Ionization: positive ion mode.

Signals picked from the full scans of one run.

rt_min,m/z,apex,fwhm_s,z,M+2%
4.12,1066.188,2.3e1,3,-,-
4.12,337.056,1.6e1,4,-,-
4.12,111.986,1.4e1,5,-,-
4.14,447.092,3.6e1,3,-,-
4.14,640.283,2.1e1,3,-,-
4.15,1694.480,5.1e1,3,1,-
4.15,619.079,5.1e1,3,-,-
4.15,591.612,3.1e1,3,-,-
4.15,1131.324,3.0e1,3,-,-
4.15,588.154,1.6e1,4,-,-
4.16,664.073,5.4e1,3,-,-
4.16,1151.292,3.3e1,3,-,-
4.16,1152.310,2.6e1,3,-,-
4.16,330.552,2.5e1,5,-,-
4.16,1159.326,2.3e1,5,-,-
4.16,1749.387,1.5e1,3,-,-
4.17,664.084,5.9e1,5,-,-
4.17,587.143,4.7e1,5,-,-
4.17,551.150,3.0e1,3,-,-
4.17,667.089,1.3e1,5,-,-
4.18,310.041,1.6e1,6,-,-
4.18,110.022,1.3e1,4,-,-
4.19,181.054,5.9e1,2,-,-
4.19,199.070,1.7e1,3,-,-
4.19,159.105,4.7e1,4,-,-
4.19,594.138,1.8e1,4,-,-
4.19,409.218,1.5e1,3,-,-
4.21,577.165,3.3e1,4,-,-
4.21,177.062,2.9e1,3,-,-
4.21,695.095,2.1e1,3,-,-
4.23,449.112,6.2e1,4,-,-
4.23,493.144,4.6e1,3,-,-
4.24,758.220,2.0e1,5,-,-
4.24,158.004,1.8e1,8,-,-
4.25,592.258,3.9e1,3,-,-
4.25,237.195,5.8e1,4,-,-
4.25,235.557,5.4e1,2,-,-
4.27,633.131,3.9e1,4,-,-
4.28,1211.322,4.2e1,3,-,-
4.28,598.905,3.8e1,3,-,-
4.28,529.040,3.6e1,3,-,-
4.28,1839.432,2.3e1,3,-,-
4.29,1837.413,5.9e1,4,-,-
4.29,1227.282,2.7e1,3,-,-
4.29,325.041,1.7e1,3,-,-
4.29,540.596,1.3e1,3,-,-
4.30,552.318,4.2e1,3,-,-
4.30,537.239,2.1e1,4,-,-
4.30,530.750,1.5e1,4,-,-
4.30,689.121,1.4e1,4,-,-
4.30,945.164,1.3e1,3,-,-
4.30,946.656,1.3e1,4,-,-
4.30,636.247,4.3e1,4,-,-
4.31,694.092,2.6e1,5,-,-
4.31,325.049,2.4e1,3,-,-
4.31,648.591,2.4e1,3,-,-
4.32,279.173,4.8e1,3,-,-
4.33,577.165,4.9e1,5,-,-
4.34,171.998,1.3e1,7,-,-
4.35,128.955,3.7e1,7,-,-
4.35,815.241,3.5e1,4,-,-
4.35,141.965,3.3e1,6,-,-
4.35,612.186,2.1e1,6,-,-
4.35,401.164,1.6e1,3,-,-
4.35,112.018,1.5e1,4,-,-
4.36,741.222,1.3e1,3,-,-
4.37,611.167,5.7e1,5,-,-
4.37,518.218,3.9e1,5,-,-
4.38,395.100,6.0e1,2,-,-
4.38,145.934,1.4e1,3,-,-
4.39,337.069,5.1e1,2,-,-
4.39,537.245,2.4e1,3,-,-
4.40,771.220,3.1e1,4,-,-
4.41,647.162,6.2e1,5,-,-
4.41,1412.407,5.3e1,3,-,-
4.41,651.638,2.2e1,2,-,-
4.41,652.127,1.4e1,6,-,-
4.41,1305.305,4.7e1,5,1,-
4.41,1274.337,2.6e1,4,-,-
4.43,626.567,6.0e1,4,-,-
4.43,1287.296,2.3e1,3,-,-
4.43,819.198,2.2e1,4,-,-
4.43,786.202,1.5e1,4,-,-
4.44,219.105,2.6e1,3,-,-
4.44,657.166,2.5e1,6,-,-
4.44,649.156,2.1e1,4,-,-
4.44,990.669,1.6e1,4,-,-
4.45,663.136,4.1e1,4,-,-
4.45,340.055,2.6e1,6,-,-
4.45,559.059,2.2e1,4,-,-
4.45,991.184,1.5e1,4,-,-
4.46,918.382,1.8e1,3,-,-
4.46,560.065,1.5e1,3,-,-
4.47,804.440,3.0e1,4,-,-
4.47,128.957,3.6e1,4,-,-
4.48,111.023,3.2e1,5,-,-
4.48,346.242,3.1e1,2,-,-
4.48,737.410,2.8e1,4,-,-
4.49,496.221,6.0e1,3,-,-
4.49,611.170,5.6e1,10,1,-
4.49,736.752,4.9e1,4,3,-
4.49,593.156,4.9e1,3,-,-
4.49,158.010,2.1e1,10,-,-
4.50,771.219,4.0e1,3,-,-
4.50,772.234,1.7e1,3,-,-
4.50,155.034,1.3e1,4,-,-
4.52,374.235,4.6e1,3,-,-
4.52,360.228,2.3e1,3,-,-
4.52,682.148,4.6e1,3,-,-
4.54,309.068,3.5e1,3,-,-
4.54,201.129,1.7e1,4,-,-
4.55,594.167,2.6e1,6,-,-
4.55,111.988,1.9e1,9,-,-
4.55,114.972,1.4e1,6,-,-
4.56,111.021,4.6e1,17,-,-
4.56,578.162,1.6e1,4,-,-
4.57,480.229,3.1e1,4,-,-
4.58,141.963,3.5e1,25,-,-
4.58,632.349,3.0e1,3,-,-
4.58,612.187,1.8e1,3,-,-
4.59,819.204,4.3e1,4,-,-
4.60,316.228,4.8e1,3,-,-
4.60,565.166,2.9e1,7,-,-
4.61,597.187,2.1e1,5,-,-
4.61,561.050,1.5e1,4,-,-
4.62,159.969,1.4e1,3,-,-
4.63,481.231,3.6e1,3,-,-
4.63,639.163,3.3e1,3,-,-
4.64,369.122,4.1e1,2,-,-
4.64,193.092,3.9e1,3,-,-
4.64,186.961,3.3e1,12,-,-
4.64,404.157,2.1e1,3,-,-
4.65,520.198,5.9e1,2,-,-
4.65,539.234,2.2e1,3,-,-
4.65,847.242,1.4e1,4,-,-
4.65,380.222,1.3e1,3,-,-
4.66,323.135,6.1e1,4,-,-
4.68,344.257,3.3e1,3,-,-
4.68,165.058,2.7e1,3,-,-
4.69,318.190,2.2e1,3,-,-
4.69,145.937,1.3e1,5,-,-
4.70,169.983,1.8e1,4,-,-
4.71,158.011,2.5e1,3,-,-
4.74,544.062,3.6e1,3,-,-
4.74,877.244,2.7e1,3,-,-
4.74,735.899,2.7e1,4,1,-
4.74,952.139,1.4e1,3,-,-
4.74,832.239,2.4e1,2,-,-
4.74,735.913,2.3e1,4,-,-
4.74,756.340,2.0e1,5,1,-
4.75,927.233,1.9e1,2,-,-
4.76,478.118,3.7e1,3,-,-
4.77,322.074,1.6e1,3,-,-
4.78,578.157,2.6e1,7,-,-
4.79,577.162,6.2e1,18,-,-
4.79,186.963,3.2e1,8,-,-
4.79,787.212,1.6e1,5,-,-
4.80,128.955,5.4e1,25,-,-
4.80,158.008,2.6e1,6,-,-
4.80,156.972,1.3e1,4,-,-
4.81,207.070,3.2e1,3,-,-
4.81,225.080,1.4e1,2,-,-
4.82,436.078,1.4e1,5,-,-
4.84,147.047,4.9e1,3,-,-
4.84,680.111,1.6e1,3,-,-
4.84,430.069,1.5e1,4,-,-
4.85,857.149,4.4e1,3,-,-
4.85,900.146,2.5e1,4,-,-
4.85,195.067,2.2e1,3,-,-
4.85,1604.479,4.6e1,2,-,-
4.85,817.220,2.9e1,5,-,-
4.85,839.176,2.4e1,3,-,-
4.85,944.149,2.2e1,3,-,-
4.85,479.109,2.1e1,4,-,-
4.86,1625.368,5.5e1,3,-,-
4.86,799.204,4.2e1,4,-,-
4.86,209.158,2.9e1,3,-,-
4.86,1627.375,2.5e1,3,-,-
4.86,840.155,1.8e1,5,-,-
4.87,815.195,3.5e1,4,-,-
4.87,565.172,2.3e1,4,-,-
4.88,793.204,5.7e1,3,-,-
4.88,770.210,5.4e1,3,2,-
4.88,813.181,5.4e1,4,-,-
4.88,785.202,3.7e1,3,-,-
4.88,827.151,3.2e1,4,-,-
4.88,413.567,1.8e1,3,-,-
4.89,797.671,6.2e1,3,2,-
4.89,1541.447,4.7e1,3,-,-
4.89,1594.353,3.7e1,3,-,-
4.89,914.133,1.7e1,3,-,-
4.90,824.634,1.7e1,4,-,-
4.90,946.301,1.4e1,3,1,-
4.90,386.138,2.5e1,3,-,-
4.91,626.297,2.6e1,3,-,-
4.92,706.325,2.1e1,5,-,-
4.93,607.178,3.2e1,4,-,-
4.93,851.265,2.8e1,4,-,-
4.94,158.012,1.7e1,5,-,-
4.95,321.067,2.7e1,5,-,-
